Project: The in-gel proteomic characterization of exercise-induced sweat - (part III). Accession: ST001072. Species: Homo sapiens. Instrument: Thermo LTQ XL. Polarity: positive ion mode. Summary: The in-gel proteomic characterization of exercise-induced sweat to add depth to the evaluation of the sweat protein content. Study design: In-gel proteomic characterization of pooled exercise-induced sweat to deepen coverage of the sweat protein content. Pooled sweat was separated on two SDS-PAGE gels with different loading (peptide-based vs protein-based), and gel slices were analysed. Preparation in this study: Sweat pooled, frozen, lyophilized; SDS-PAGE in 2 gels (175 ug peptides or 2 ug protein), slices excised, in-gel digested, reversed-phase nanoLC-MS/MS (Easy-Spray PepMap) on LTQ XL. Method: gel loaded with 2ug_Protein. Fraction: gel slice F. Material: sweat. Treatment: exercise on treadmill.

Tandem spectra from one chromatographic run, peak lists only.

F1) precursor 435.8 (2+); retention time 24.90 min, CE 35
744.6 212
743.6 999
725.5 26
673.5 33
672.5 174
571.4 23
472.3 56
427.0 177
426.2 26

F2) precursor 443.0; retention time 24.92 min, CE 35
426.2 392
425.4 193
424.3 73
411.1 56
336.1 121
323.1 145
266.0 999
265.0 293
232.1 92
200.0 362

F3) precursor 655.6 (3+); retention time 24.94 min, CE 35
869.4 255
805.6 275
804.9 379
787.3 413
703.1 260
644.3 354
638.6 259
628.6 685
581.1 999
580.3 280

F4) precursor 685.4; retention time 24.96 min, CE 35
668.5 122
667.5 102
641.6 28
557.4 999
540.4 47
539.4 155
522.4 24
497.4 24

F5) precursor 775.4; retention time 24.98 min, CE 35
766.0 20
757.4 50
756.3 22
711.5 999
693.5 22
684.4 21

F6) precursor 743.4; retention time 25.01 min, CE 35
726.5 104
725.5 999
713.5 93
699.5 491
454.2 126
436.3 150
337.1 140
320.1 196
272.1 150
255.1 242

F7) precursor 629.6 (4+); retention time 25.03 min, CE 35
855.5 26
831.7 51
831.0 66
804.8 49
782.8 39
763.8 999
757.8 76
726.2 87
554.6 124
200.0 24

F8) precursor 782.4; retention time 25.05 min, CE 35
764.6 633
763.9 301
636.3 843
618.3 724
608.3 707
600.3 499
591.4 449
480.3 549
432.2 401
333.2 999

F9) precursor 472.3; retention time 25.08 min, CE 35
455.3 98
454.4 171
442.3 187
280.2 68
272.2 368
255.1 999
212.1 109
175.1 178
158.2 74
140.1 60

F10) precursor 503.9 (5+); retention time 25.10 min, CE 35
617.6 65
616.8 69
591.6 157
573.1 999
568.6 293
554.6 295
545.0 63
542.0 86
281.1 72
200.1 67

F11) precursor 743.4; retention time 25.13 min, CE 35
726.6 128
725.6 999
725.0 144
699.5 577
454.2 139
436.2 186
337.0 158
320.2 201
272.2 150
255.1 271

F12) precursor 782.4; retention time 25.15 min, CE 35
764.5 577
636.3 932
618.3 771
608.3 718
600.3 487
591.3 421
480.3 591
450.1 309
432.2 418
333.2 999

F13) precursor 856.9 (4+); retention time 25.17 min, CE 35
1049.9 122
950.7 160
927.0 201
898.0 112
879.1 80
874.5 148
805.3 80
787.7 999
783.3 75
513.4 108

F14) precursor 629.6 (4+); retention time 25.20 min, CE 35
831.0 83
804.6 68
763.7 999
757.8 71
726.0 98
612.3 80
611.5 115
608.9 64
581.3 48
554.5 118

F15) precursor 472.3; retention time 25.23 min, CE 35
455.3 83
454.4 206
442.3 172
280.1 59
272.2 377
255.1 999
212.1 124
175.1 163
158.1 81
140.0 67

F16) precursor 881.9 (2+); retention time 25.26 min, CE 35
1407.6 290
1233.5 288
1221.6 999
1215.6 226
1106.6 311
946.6 237
863.9 224
760.9 329
644.4 293
530.3 621

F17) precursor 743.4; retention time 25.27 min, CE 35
726.6 151
725.6 999
713.5 105
699.5 540
454.3 125
436.2 197
337.1 140
320.1 187
272.3 138
255.2 248

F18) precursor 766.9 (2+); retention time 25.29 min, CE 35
1276.7 438
1090.6 184
961.6 303
890.6 294
761.5 151
758.1 999
755.4 238
754.5 170
749.6 185
737.4 163

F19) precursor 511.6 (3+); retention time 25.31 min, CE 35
772.4 245
761.5 276
755.4 162
754.4 160
565.4 412
484.9 141
475.9 121
386.8 115
381.4 999
377.8 142

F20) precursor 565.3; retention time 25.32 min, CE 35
548.3 999
547.2 115
531.3 103
530.4 187
286.1 368
269.1 97
268.1 171
235.1 124
225.2 86
175.1 180

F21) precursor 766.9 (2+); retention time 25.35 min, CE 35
1276.6 425
1090.6 176
961.5 286
890.6 268
761.5 154
758.1 999
755.4 212
754.4 170
749.4 196
737.3 189

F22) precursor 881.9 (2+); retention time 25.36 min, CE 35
1407.6 321
1233.6 351
1221.6 999
1215.5 246
1106.5 319
946.5 252
864.3 491
761.0 409
644.4 311
530.3 624

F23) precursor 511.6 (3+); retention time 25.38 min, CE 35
772.4 237
761.6 275
755.4 147
754.4 147
565.4 393
484.8 130
476.0 115
386.8 111
381.4 999
377.9 129

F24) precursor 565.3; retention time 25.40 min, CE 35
548.4 999
547.4 186
531.3 103
530.3 240
286.1 385
269.2 111
268.1 188
235.1 133
225.1 98
175.1 179

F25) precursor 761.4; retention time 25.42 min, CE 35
744.5 999
743.6 669
701.4 182
587.4 219
565.4 94
548.3 203
459.2 280
431.3 209
360.1 410
286.1 107

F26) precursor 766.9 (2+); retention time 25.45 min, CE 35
1276.7 461
1090.6 173
961.6 342
890.6 275
761.5 149
758.1 999
755.4 250
754.5 194
749.5 261
737.4 182

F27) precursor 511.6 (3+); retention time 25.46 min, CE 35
772.4 277
761.5 298
755.5 173
754.5 183
565.4 435
484.9 166
402.3 121
381.8 176
381.2 999
377.9 151

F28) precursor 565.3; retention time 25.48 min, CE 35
548.4 999
547.6 180
531.4 104
530.4 248
514.3 103
286.1 370
269.1 108
268.1 190
235.1 133
175.1 190

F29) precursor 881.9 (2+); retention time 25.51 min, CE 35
1407.6 315
1233.5 331
1221.6 999
1215.5 238
1106.5 303
946.6 298
863.8 237
760.9 384
644.4 288
530.4 594

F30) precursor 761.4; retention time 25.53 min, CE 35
744.5 999
743.4 640
701.4 164
587.2 214
565.4 80
548.3 199
459.2 261
431.2 217
360.2 382
286.1 76
